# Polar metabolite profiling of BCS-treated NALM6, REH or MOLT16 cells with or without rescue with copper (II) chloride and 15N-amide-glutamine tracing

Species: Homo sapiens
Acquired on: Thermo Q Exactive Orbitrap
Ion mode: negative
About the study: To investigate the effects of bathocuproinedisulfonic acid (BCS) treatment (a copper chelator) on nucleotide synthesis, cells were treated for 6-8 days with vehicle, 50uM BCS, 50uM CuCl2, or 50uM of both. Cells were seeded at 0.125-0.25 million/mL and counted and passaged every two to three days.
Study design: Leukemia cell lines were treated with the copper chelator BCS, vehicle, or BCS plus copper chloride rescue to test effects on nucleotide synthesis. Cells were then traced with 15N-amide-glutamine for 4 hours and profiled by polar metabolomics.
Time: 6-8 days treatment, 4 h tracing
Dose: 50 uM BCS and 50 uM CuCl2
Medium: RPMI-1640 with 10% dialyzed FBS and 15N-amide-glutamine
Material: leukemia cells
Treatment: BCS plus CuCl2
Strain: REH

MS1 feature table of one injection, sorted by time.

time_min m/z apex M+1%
2.53 290.991 4.5e5 -
2.53 183.996 2.7e5 -
2.53 135.075 2.6e5 -
2.53 235.073 2.4e5 -
2.53 185.113 2.2e5 -
2.53 197.997 2.1e5 -
2.53 258.023 1.9e5 -
2.53 205.161 1.7e5 -
2.53 522.068 1.6e5 -
2.56 536.097 1.6e6 29
2.56 382.985 1.0e6 -
2.56 541.052 4.7e5 -
2.56 337.992 3.4e5 -
2.56 251.016 3.2e5 -
2.56 258.527 2.8e5 -
2.56 392.056 2.6e5 -
2.56 259.518 2.1e5 -
2.56 638.821 1.7e5 -
2.56 158.988 1.7e5 -
2.56 429.023 1.6e5 -
2.58 578.126 2.3e5 23
2.58 438.107 3.1e5 36
2.58 261.026 2.0e5 -
2.58 137.058 1.7e5 -
2.60 259.017 5.8e5 -
2.60 259.142 2.1e5 -
2.61 261.032 5.0e5 -
2.61 521.065 4.3e5 -
2.61 192.068 4.0e5 -
2.61 168.014 2.5e5 -
2.61 251.519 2.5e5 -
2.61 767.543 2.4e5 -
2.61 166.065 1.7e5 -
2.61 592.163 1.5e5 -
2.63 303.999 1.5e6 -
2.63 304.998 7.2e5 -
2.63 277.083 2.2e5 -
2.63 137.026 2.0e5 -
2.63 179.991 1.9e5 -
2.63 608.003 1.8e5 -
2.63 122.004 1.7e5 -
2.63 239.057 1.6e5 -
2.65 135.100 8.1e5 -
2.65 210.024 4.0e5 -
2.65 88.004 3.8e5 -
2.65 128.010 2.2e5 -
2.65 305.494 2.1e5 23
2.65 172.959 1.8e5 -
2.65 869.575 1.6e5 -
2.65 275.068 1.5e5 -
2.68 261.937 8.5e5 -
2.68 395.995 3.8e5 45
2.68 290.061 2.0e5 -
2.68 788.546 1.7e5 -
2.68 300.995 1.5e5 -
2.68 210.042 1.5e5 -
2.70 366.686 1.8e6 -
2.70 135.054 1.2e6 -
2.70 365.065 8.6e5 -
2.70 349.465 2.6e5 -
2.70 384.963 2.1e5 -
2.70 828.577 1.8e5 -
2.70 397.329 1.8e5 -
2.70 286.920 1.5e5 -
2.73 247.073 1.0e6 12
2.73 163.053 8.6e5 -
2.73 126.013 8.2e5 -
2.73 118.043 4.2e5 -
2.73 348.466 2.4e5 -
2.73 143.073 2.1e5 -
2.73 284.024 1.8e5 -
2.73 156.014 1.8e5 -
2.75 310.003 7.6e5 -
2.75 396.662 3.7e5 -
2.75 580.992 2.1e5 -
2.75 292.040 1.6e5 -
2.75 367.018 2.2e6 56
2.75 299.996 1.3e6 33
2.75 132.931 9.4e5 -
2.75 462.045 6.1e5 14
2.75 170.011 6.0e5 -
2.75 257.982 4.3e5 -
2.75 132.058 3.1e5 -
2.75 101.061 2.4e5 -
2.75 366.057 2.1e5 39
2.75 413.942 1.5e5 -
2.75 551.030 1.5e5 67
2.77 299.499 7.1e5 -
2.78 348.963 6.5e5 -
2.78 347.964 6.5e5 -
2.78 522.084 4.7e5 -
2.78 105.937 4.2e5 -
2.78 356.961 3.9e5 -
2.78 382.006 2.0e5 -
2.78 259.013 1.5e5 -
2.78 425.004 1.5e5 -
2.80 503.983 4.8e5 -
2.80 311.495 2.0e5 -
2.80 130.933 2.1e6 -
2.80 114.938 9.3e5 -
